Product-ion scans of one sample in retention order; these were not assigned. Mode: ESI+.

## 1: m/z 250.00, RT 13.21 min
{"peakList": [[195.138, 999], [113.034, 695], [244.093, 648], [59.061, 542], [69.992, 527], [200.066, 439], [209.201, 418], [182.056, 325], [91.059, 317], [109.101, 284], [70.029, 232], [55.054, 206], [79.059, 193], [57.070, 191], [67.054, 184], [125.107, 170], [149.132, 168], [139.075, 165], [151.148, 164], [81.077, 163], [93.074, 156], [101.062, 155], [95.090, 154], [127.123, 153], [83.093, 152], [65.039, 152], [196.141, 149], [95.053, 139]]}

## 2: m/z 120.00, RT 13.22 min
{"peakList": [[58.065, 999], [59.073, 772], [60.045, 703], [98.987, 623], [118.086, 600], [91.059, 276], [100.079, 257], [55.055, 220], [59.061, 197], [79.059, 196], [62.929, 176], [67.054, 173], [59.049, 163], [81.077, 136], [58.029, 116], [65.039, 114], [112.099, 110], [95.053, 96], [53.039, 96], [105.071, 93], [96.049, 87], [69.070, 86], [64.927, 80], [93.074, 75], [113.107, 74], [69.034, 70], [51.023, 64], [105.046, 64]]}

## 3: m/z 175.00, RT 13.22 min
{"peakList": [[67.054, 999], [91.059, 892], [118.086, 855], [138.993, 764], [109.101, 757], [62.929, 712], [83.093, 644], [81.077, 625], [55.055, 575], [65.039, 539], [107.087, 423], [93.074, 420], [79.059, 419], [95.090, 418], [105.071, 393], [135.044, 386], [63.929, 380], [59.061, 372], [95.053, 367], [57.070, 344], [140.991, 343], [72.044, 339], [64.927, 334], [115.054, 327], [58.065, 317], [53.039, 296], [51.023, 295], [119.086, 287]]}

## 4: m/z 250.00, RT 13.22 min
{"peakList": [[195.138, 999], [113.034, 670], [244.093, 663], [59.061, 652], [69.992, 519], [200.066, 430], [209.201, 380], [182.056, 339], [91.059, 310], [109.101, 254], [70.029, 220], [55.055, 205], [93.074, 185], [67.054, 183], [79.059, 180], [57.070, 175], [139.075, 172], [151.148, 164], [149.132, 163], [81.077, 161], [101.062, 151], [95.090, 148], [65.039, 147], [127.123, 141], [196.141, 140], [137.096, 132], [125.107, 127], [95.053, 125]]}

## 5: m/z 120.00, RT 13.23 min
{"peakList": [[58.065, 999], [59.073, 776], [60.045, 736], [98.987, 673], [118.086, 629], [91.059, 294], [100.079, 293], [55.055, 256], [59.061, 251], [79.059, 215], [59.049, 206], [62.929, 190], [67.054, 185], [81.077, 163], [58.029, 134], [65.039, 134], [112.099, 113], [69.070, 110], [95.053, 107], [105.071, 105], [64.927, 105], [53.039, 88], [96.049, 87], [113.107, 80], [69.034, 80], [105.046, 70], [93.074, 67], [51.023, 63]]}

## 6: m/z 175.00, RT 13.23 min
{"peakList": [[138.993, 999], [67.054, 725], [118.086, 662], [62.929, 658], [91.059, 565], [109.101, 521], [140.991, 495], [83.093, 438], [55.055, 423], [81.077, 407], [59.061, 318], [65.039, 317], [64.927, 310], [95.090, 290], [107.087, 284], [93.074, 274], [79.059, 270], [105.071, 250], [135.044, 249], [95.053, 235], [57.070, 224], [69.070, 219], [72.044, 216], [63.929, 215], [115.054, 213], [58.065, 208], [53.039, 190], [119.086, 181]]}

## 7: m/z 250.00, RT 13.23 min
{"peakList": [[195.138, 999], [113.034, 816], [244.093, 807], [59.061, 733], [69.992, 677], [200.066, 542], [182.056, 419], [91.059, 370], [109.101, 303], [70.029, 292], [209.201, 292], [79.059, 241], [67.054, 237], [93.074, 222], [55.055, 221], [81.077, 210], [57.070, 188], [95.053, 187], [65.039, 184], [95.090, 183], [101.062, 175], [149.132, 170], [139.075, 169], [151.148, 169], [107.087, 151], [53.039, 144], [83.093, 140], [115.054, 139]]}

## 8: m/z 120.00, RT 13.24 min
{"peakList": [[58.065, 999], [59.073, 803], [60.045, 704], [98.987, 643], [118.086, 608], [91.059, 275], [100.079, 256], [55.055, 215], [59.061, 213], [59.049, 203], [67.054, 192], [79.059, 184], [62.929, 155], [81.077, 138], [58.029, 119], [65.039, 115], [112.099, 104], [95.053, 96], [113.107, 92], [69.070, 90], [53.039, 88], [105.071, 87], [64.927, 80], [96.049, 77], [93.074, 67], [105.046, 67], [69.034, 66], [53.002, 63]]}

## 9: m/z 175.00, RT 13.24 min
{"peakList": [[67.054, 999], [138.993, 944], [118.086, 893], [62.929, 858], [91.059, 781], [109.101, 733], [55.054, 676], [83.093, 654], [81.077, 587], [65.039, 532], [59.061, 428], [140.991, 425], [79.059, 416], [93.074, 413], [107.087, 405], [105.071, 397], [95.090, 394], [72.044, 382], [135.044, 380], [64.927, 370], [95.053, 370], [63.929, 356], [58.065, 351], [69.070, 336], [115.054, 330], [119.085, 319], [53.039, 311], [51.023, 301]]}

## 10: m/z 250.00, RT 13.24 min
{"peakList": [[113.034, 999], [195.138, 964], [244.093, 929], [59.061, 871], [69.992, 766], [200.066, 657], [182.056, 509], [91.059, 450], [70.029, 325], [109.101, 294], [209.201, 280], [81.077, 251], [55.055, 250], [67.054, 244], [93.074, 242], [65.039, 242], [79.059, 240], [95.090, 215], [57.070, 192], [95.053, 186], [53.039, 176], [149.132, 165], [151.148, 165], [139.075, 164], [101.062, 163], [107.087, 156], [83.093, 152], [115.054, 150]]}

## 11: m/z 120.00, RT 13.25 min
{"peakList": [[58.065, 999], [59.073, 772], [60.045, 766], [98.987, 661], [118.086, 609], [91.059, 276], [100.079, 259], [55.055, 250], [59.049, 250], [59.061, 221], [79.059, 212], [67.054, 186], [62.929, 152], [81.077, 144], [65.039, 136], [58.029, 133], [69.070, 101], [53.039, 99], [95.053, 98], [112.099, 98], [105.071, 95], [96.049, 90], [113.107, 86], [93.074, 81], [69.034, 79], [56.050, 73], [50.015, 73], [64.927, 72]]}

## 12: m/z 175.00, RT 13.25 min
{"peakList": [[138.993, 999], [118.086, 955], [67.054, 924], [91.059, 787], [62.929, 777], [109.101, 674], [83.093, 604], [55.055, 601], [81.077, 577], [65.039, 538], [140.991, 431], [135.044, 425], [63.929, 418], [107.087, 415], [95.090, 404], [64.927, 389], [105.071, 389], [72.044, 381], [59.061, 376], [79.059, 369], [93.074, 364], [95.053, 350], [69.070, 341], [58.065, 335], [115.054, 314], [53.039, 307], [57.070, 262], [119.085, 260]]}

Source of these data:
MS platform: Q Exactive HF-X
Run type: blank
Dataset: MCOH LC-Orbitrap HRMS ESI+ WSOC Dataset
Tags: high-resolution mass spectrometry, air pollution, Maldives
